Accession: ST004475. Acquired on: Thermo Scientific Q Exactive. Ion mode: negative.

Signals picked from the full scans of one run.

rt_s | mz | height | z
282 | 124.051 | 1.2e5 | -
283 | 513.664 | 3.3e4 | -
283 | 160.935 | 2.0e5 | -
283 | 121.031 | 9.3e4 | -
283 | 275.108 | 2.9e4 | -
284 | 141.071 | 2.9e5 | -
284 | 310.091 | 1.7e5 | -
285 | 114.936 | 1.6e5 | -
285 | 501.665 | 3.8e4 | -
285 | 239.087 | 3.1e4 | -
286 | 423.175 | 3.8e4 | -
286 | 116.112 | 9.8e4 | -
286 | 184.919 | 7.2e4 | -
286 | 83.001 | 3.8e4 | -
286 | 120.987 | 3.2e4 | -
287 | 182.921 | 1.5e5 | -
287 | 83.050 | 3.1e4 | -
289 | 148.906 | 1.2e5 | -
289 | 146.046 | 9.7e4 | -
290 | 185.156 | 7.5e4 | -
290 | 184.996 | 5.0e4 | -
290 | 247.948 | 4.0e4 | -
291 | 91.031 | 4.1e4 | -
292 | 182.921 | 1.5e5 | -
293 | 248.196 | 5.5e4 | -
296 | 182.921 | 1.4e5 | -
296 | 246.056 | 5.4e4 | -
296 | 274.068 | 4.8e4 | -
296 | 91.031 | 5.3e4 | -
298 | 249.069 | 3.7e4 | -
299 | 182.921 | 1.6e5 | -
299 | 121.031 | 9.4e4 | -
299 | 243.010 | 5.2e4 | -
299 | 261.067 | 6.2e4 | -
299 | 204.970 | 4.9e4 | -
299 | 103.025 | 3.6e4 | -
302 | 179.919 | 4.3e4 | -
302 | 255.197 | 3.0e4 | -
303 | 204.970 | 4.7e4 | -
303 | 461.148 | 3.1e4 | -
304 | 140.964 | 2.5e5 | -
304 | 183.060 | 9.6e4 | -
304 | 248.198 | 4.8e4 | -
304 | 104.035 | 3.3e4 | -
305 | 148.906 | 1.1e5 | -
305 | 182.921 | 1.3e5 | -
305 | 205.051 | 3.1e4 | -
306 | 171.958 | 1.9e5 | -
306 | 91.031 | 6.0e4 | -
307 | 242.052 | 5.3e4 | -
307 | 120.057 | 3.9e4 | -
307 | 351.166 | 3.9e4 | -
307 | 416.142 | 3.1e4 | -
307 | 196.011 | 3.0e4 | -
307 | 184.995 | 1.1e5 | -
307 | 213.150 | 7.8e4 | -
307 | 247.946 | 6.3e4 | -
307 | 92.006 | 4.7e4 | -
307 | 74.003 | 3.3e4 | -
308 | 250.076 | 1.3e5 | -
308 | 285.001 | 5.2e4 | -
308 | 152.047 | 4.6e4 | -
308 | 287.150 | 3.8e4 | -
308 | 299.069 | 3.7e4 | -
308 | 83.050 | 3.7e4 | -
308 | 211.073 | 2.9e5 | -
308 | 565.229 | 2.4e5 | -
308 | 100.031 | 1.2e5 | -
308 | 377.146 | 1.0e5 | -
308 | 187.072 | 6.8e4 | -
308 | 253.086 | 5.6e4 | -
308 | 564.233 | 5.0e4 | -
308 | 108.029 | 4.9e4 | -
308 | 352.045 | 4.6e4 | -
308 | 307.140 | 4.3e4 | -
308 | 370.156 | 4.0e4 | -
309 | 154.062 | 2.9e5 | -
309 | 475.133 | 7.9e4 | -
309 | 275.114 | 5.7e4 | -
309 | 376.134 | 3.6e4 | -
309 | 229.144 | 3.3e4 | -
309 | 231.082 | 3.2e4 | -
309 | 378.909 | 3.0e4 | -
310 | 89.043 | 2.5e5 | -
310 | 242.176 | 1.9e5 | -
310 | 143.023 | 1.6e5 | -
310 | 187.080 | 1.3e5 | -
310 | 212.835 | 5.0e4 | -
310 | 365.181 | 3.9e4 | -
310 | 379.382 | 3.4e4 | -
310 | 218.103 | 3.3e4 | -
310 | 113.989 | 3.3e4 | -
310 | 140.963 | 3.4e5 | -
310 | 327.100 | 1.5e5 | -
310 | 138.860 | 1.3e5 | -
310 | 131.045 | 1.0e5 | -
310 | 210.076 | 6.3e4 | -
310 | 373.125 | 6.1e4 | -
310 | 73.020 | 4.4e4 | -
310 | 212.068 | 4.1e4 | -
310 | 130.040 | 3.0e4 | -
311 | 378.142 | 3.3e5 | -
311 | 103.004 | 2.8e5 | -
311 | 136.862 | 1.7e5 | -
311 | 244.094 | 1.2e5 | -
311 | 75.000 | 1.1e5 | -
311 | 156.027 | 7.3e4 | -
311 | 87.027 | 6.9e4 | -
311 | 117.038 | 6.8e4 | -
311 | 221.800 | 6.2e4 | -
311 | 257.139 | 4.7e4 | -
311 | 215.033 | 4.4e4 | -
311 | 195.811 | 4.4e4 | -
311 | 144.012 | 3.7e4 | -
311 | 173.118 | 3.7e4 | -
311 | 122.045 | 3.6e4 | -
311 | 193.062 | 3.2e4 | -
311 | 225.796 | 3.1e4 | -
311 | 220.049 | 2.6e5 | -
311 | 118.970 | 1.3e5 | -
311 | 185.157 | 1.1e5 | -
311 | 222.046 | 9.2e4 | -
311 | 288.053 | 6.5e4 | -
311 | 197.808 | 6.3e4 | -
311 | 223.798 | 5.8e4 | -
311 | 247.101 | 5.8e4 | -
311 | 148.052 | 5.1e4 | -
311 | 219.037 | 5.1e4 | -
311 | 92.063 | 4.6e4 | -
311 | 197.082 | 4.2e4 | -
311 | 331.097 | 4.0e4 | -
311 | 76.039 | 3.9e4 | -
311 | 103.022 | 3.6e4 | -
311 | 216.096 | 3.3e4 | -
311 | 125.036 | 3.1e4 | -
312 | 140.964 | 3.0e5 | -
312 | 247.068 | 2.9e5 | -
312 | 184.996 | 9.1e4 | -
312 | 195.077 | 8.5e4 | -
312 | 183.069 | 4.7e4 | -
312 | 160.842 | 3.8e4 | -
312 | 163.908 | 3.5e4 | -
312 | 235.119 | 3.4e4 | -
312 | 182.066 | 3.3e4 | -
312 | 162.839 | 3.1e4 | -
312 | 231.124 | 3.1e4 | -
312 | 114.936 | 2.9e5 | -
312 | 289.050 | 2.4e5 | -
312 | 131.035 | 1.9e5 | -
312 | 175.061 | 1.2e5 | -
312 | 267.079 | 9.8e4 | -
312 | 236.971 | 9.3e4 | -
312 | 245.103 | 9.1e4 | -
312 | 377.130 | 8.6e4 | -
312 | 243.082 | 5.8e4 | -
312 | 221.157 | 5.8e4 | -
312 | 186.077 | 4.5e4 | -
312 | 100.023 | 4.4e4 | -
312 | 192.958 | 4.4e4 | -
312 | 134.036 | 4.3e4 | -
312 | 392.141 | 3.5e4 | -
312 | 349.082 | 3.5e4 | -
312 | 144.992 | 3.4e4 | -
312 | 83.050 | 3.4e4 | -
312 | 176.981 | 3.0e4 | -
312 | 146.054 | 3.0e4 | -
313 | 147.030 | 1.1e5 | -
313 | 214.833 | 3.4e4 | -
313 | 216.099 | 3.2e4 | -
313 | 199.805 | 3.0e4 | -
313 | 315.181 | 3.0e4 | -
314 | 179.056 | 8.6e4 | -
314 | 84.022 | 4.1e4 | -
314 | 225.027 | 4.0e4 | -
314 | 92.975 | 1.7e5 | -
314 | 84.028 | 1.6e5 | -
314 | 166.062 | 6.4e4 | -
314 | 92.063 | 3.6e4 | -
315 | 141.070 | 3.6e5 | -
315 | 116.035 | 1.2e5 | -
315 | 144.030 | 5.0e4 | -
315 | 91.031 | 4.6e4 | -
315 | 409.103 | 4.4e4 | -
315 | 125.945 | 4.1e4 | -
315 | 76.012 | 3.6e4 | -
315 | 78.959 | 3.0e4 | -
315 | 112.015 | 2.9e4 | -
315 | 132.013 | 2.9e4 | -
315 | 124.905 | 9.9e4 | -
315 | 83.049 | 7.2e4 | -
315 | 77.015 | 6.0e4 | -
315 | 267.999 | 4.4e4 | -
315 | 137.905 | 3.6e4 | -
315 | 145.014 | 3.4e4 | -
315 | 130.135 | 3.2e4 | -
315 | 160.061 | 3.1e4 | -
316 | 185.158 | 8.9e4 | -
316 | 123.947 | 4.9e4 | -
316 | 221.066 | 3.4e4 | -
316 | 121.073 | 3.2e4 | -
